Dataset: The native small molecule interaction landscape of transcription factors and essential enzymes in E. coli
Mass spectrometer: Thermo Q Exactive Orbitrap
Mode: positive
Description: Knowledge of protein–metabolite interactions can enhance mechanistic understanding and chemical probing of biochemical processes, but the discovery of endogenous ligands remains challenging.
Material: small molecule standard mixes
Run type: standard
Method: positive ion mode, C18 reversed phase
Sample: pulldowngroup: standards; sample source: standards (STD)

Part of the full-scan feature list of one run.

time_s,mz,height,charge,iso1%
415,307.189,3.5e4,-,-
416,411.308,4.0e4,-,-
416,334.171,3.9e4,-,-
416,367.357,3.7e4,-,-
417,595.585,2.7e5,1,47
417,623.470,2.0e5,-,-
417,403.251,1.7e5,-,-
417,519.439,1.5e5,1,36
417,407.185,1.2e5,-,-
417,337.203,1.0e5,-,-
417,417.212,1.0e5,-,-
417,355.213,9.6e4,-,-
417,366.222,8.5e4,-,-
417,402.243,8.3e4,-,-
417,444.254,7.3e4,-,-
417,905.890,6.7e4,-,-
417,697.506,6.7e4,-,-
417,369.229,6.6e4,-,-
417,367.318,6.1e4,-,-
417,516.320,6.0e4,-,-
417,658.293,5.5e4,-,-
417,496.340,3.8e4,-,-
417,193.159,3.6e4,-,-
418,299.294,3.4e5,1,21
418,307.261,1.9e5,-,-
418,489.429,8.1e4,-,-
418,525.488,6.8e4,-,-
418,243.232,6.7e4,-,-
418,577.482,4.7e4,-,-
418,428.394,4.6e4,-,-
418,385.204,4.5e4,-,-
418,755.622,3.6e4,-,-
419,329.242,1.0e5,-,-
419,185.154,3.7e4,-,-
419,271.227,3.7e4,-,-
420,419.337,2.4e5,1,30
420,345.320,2.3e5,1,22
420,437.435,2.1e5,1,30
420,397.311,1.5e5,-,-
420,383.294,1.1e5,-,-
420,494.350,1.0e5,-,-
420,401.327,7.8e4,-,-
420,314.342,5.7e4,-,-
420,343.173,5.2e4,-,-
421,321.315,1.3e5,-,-
421,671.619,1.0e5,1,53
421,623.387,9.6e4,-,-
421,551.503,8.6e4,-,-
421,591.496,7.6e4,-,-
421,361.328,7.2e4,-,-
421,415.342,5.5e4,-,-
421,533.493,4.4e4,-,-
421,459.418,4.4e4,-,-
421,541.538,4.0e4,-,-
421,221.190,4.0e4,-,-
421,209.078,3.6e4,-,-
422,801.553,3.9e5,1,52
422,219.174,3.8e5,-,-
422,353.323,2.5e5,-,-
422,806.508,1.6e5,1,58
422,467.373,5.9e4,-,-
422,311.257,4.1e4,-,-
423,409.329,3.3e5,1,23
423,369.336,2.0e5,-,-
423,626.215,1.5e5,1,61
423,433.353,1.2e5,-,-
423,497.149,1.1e5,-,-
423,507.478,8.9e4,-,-
423,387.347,8.5e4,-,-
423,269.284,6.3e4,-,-
423,655.623,4.8e4,-,-
424,533.454,8.8e4,-,-
424,365.340,5.4e4,-,-
424,457.314,4.9e4,-,-
424,475.451,4.7e4,-,-
425,427.360,1.5e5,1,31
425,667.661,5.1e4,-,-
425,163.075,3.5e4,-,-
426,253.042,3.9e5,-,-
426,522.351,3.6e5,1,33
426,555.307,1.9e5,-,-
426,508.335,1.9e5,-,-
426,577.218,1.8e5,-,-
426,309.105,1.5e5,-,-
426,787.599,1.2e5,-,-
426,535.346,1.1e5,-,-
426,657.603,9.6e4,1,60
426,307.225,4.1e4,-,-
426,295.115,3.9e4,-,-
427,328.321,3.9e5,-,-
427,354.327,7.0e4,-,-
427,395.334,6.6e4,-,-
427,383.204,5.0e4,-,-
427,221.118,4.0e4,-,-
427,235.206,4.0e4,-,-
428,271.263,3.5e5,1,18
428,647.423,2.6e5,1,53
428,581.569,2.4e5,1,48
428,293.245,1.5e5,-,-
428,769.585,9.9e4,-,-
